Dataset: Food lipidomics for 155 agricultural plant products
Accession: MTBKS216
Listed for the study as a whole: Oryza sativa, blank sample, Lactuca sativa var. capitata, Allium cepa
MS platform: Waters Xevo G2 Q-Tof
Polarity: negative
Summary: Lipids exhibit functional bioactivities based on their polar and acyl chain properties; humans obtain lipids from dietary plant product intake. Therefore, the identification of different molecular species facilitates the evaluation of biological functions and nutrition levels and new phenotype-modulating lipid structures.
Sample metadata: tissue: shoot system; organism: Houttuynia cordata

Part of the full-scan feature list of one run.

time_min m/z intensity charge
5.36 538.484 6.3e2 -
5.38 1515.255 8.1e2 -
5.38 853.586 8.0e2 1
5.38 772.584 6.1e2 -
5.38 144.883 4.5e2 -
5.38 869.571 3.8e2 -
5.40 778.599 4.7e2 -
5.40 824.552 2.0e2 -
5.40 775.643 1.7e2 -
5.41 750.641 8.7e2 -
5.41 773.621 8.6e2 -
5.41 670.456 3.1e2 -
5.41 827.657 2.8e2 -
5.42 984.646 5.9e2 -
5.42 546.455 4.7e2 -
5.42 798.584 3.8e2 -
5.42 585.519 2.5e2 -
5.44 766.622 5.9e2 -
5.44 585.479 5.3e2 -
5.44 673.574 3.5e2 -
5.44 830.590 2.7e2 -
5.47 974.723 7.2e2 -
5.47 736.632 6.4e2 -
5.50 111.008 7.0e2 -
5.50 923.641 3.8e2 -
5.54 639.570 4.3e2 -
5.54 880.632 4.3e2 -
5.54 710.612 4.0e2 -
5.54 136.051 2.7e2 -
5.57 867.619 7.1e2 -
5.57 954.530 1.8e2 -
5.60 709.619 6.5e2 -
5.60 804.605 5.8e2 -
5.64 571.479 5.8e2 -
5.64 962.660 3.1e2 -
5.66 864.657 7.1e2 -
5.66 669.454 7.0e2 -
5.66 837.623 5.6e2 -
5.66 159.978 4.6e2 -
5.66 673.476 3.8e2 -
5.70 109.041 9.2e2 -
5.70 802.664 7.8e2 -
5.70 736.619 6.6e2 -
5.70 641.555 5.7e2 -
5.70 977.741 4.9e2 -
5.70 696.470 3.6e2 -
5.76 826.636 7.9e2 -
5.76 968.674 7.0e2 -
5.76 752.626 6.0e2 -
5.76 754.626 3.7e2 -
5.76 807.640 2.7e2 -
5.80 709.630 6.1e2 -
5.80 529.468 3.8e2 -
5.80 879.671 2.2e2 -
5.83 851.639 3.4e2 -
5.83 195.815 2.4e2 -
5.83 856.605 1.9e2 -
5.86 586.501 7.4e2 -
5.86 708.630 7.0e2 -
5.86 858.652 6.4e2 -
5.86 806.663 5.2e2 -
5.86 673.486 1.8e2 -
5.90 519.517 3.5e2 -
5.90 699.578 1.6e2 -
5.92 778.664 2.6e2 -
5.95 819.668 9.2e2 -
5.95 669.450 6.0e2 -
5.95 819.611 5.3e2 -
5.95 320.720 3.4e2 -
5.99 888.620 6.9e2 -
5.99 874.653 6.8e2 -
5.99 567.491 4.5e2 -
6.02 336.302 9.4e2 -
6.02 857.656 8.1e2 -
6.02 673.475 2.7e2 -
6.02 146.880 2.3e2 -
6.08 133.015 7.1e2 -
6.08 182.839 3.5e2 -
6.08 938.538 2.2e2 -
6.15 724.644 5.9e2 -
6.18 613.530 5.2e2 -
6.18 903.642 4.4e2 -
6.18 839.637 3.4e2 -
6.22 420.352 8.0e2 -
6.25 299.206 4.0e2 -
6.25 779.677 3.2e2 -
6.25 751.633 3.2e2 -
6.25 134.035 2.2e2 -
6.28 876.666 8.2e2 -
6.28 1441.920 7.4e2 -
6.32 1212.946 7.7e2 -
6.32 322.720 5.2e2 -
6.32 142.882 3.2e2 -
6.35 669.453 5.1e2 -
6.35 693.439 4.9e2 -
6.35 726.660 4.1e2 -
6.35 585.496 2.7e2 -
6.39 829.672 9.1e2 -
6.39 818.645 9.0e2 -
6.39 737.633 8.4e2 -
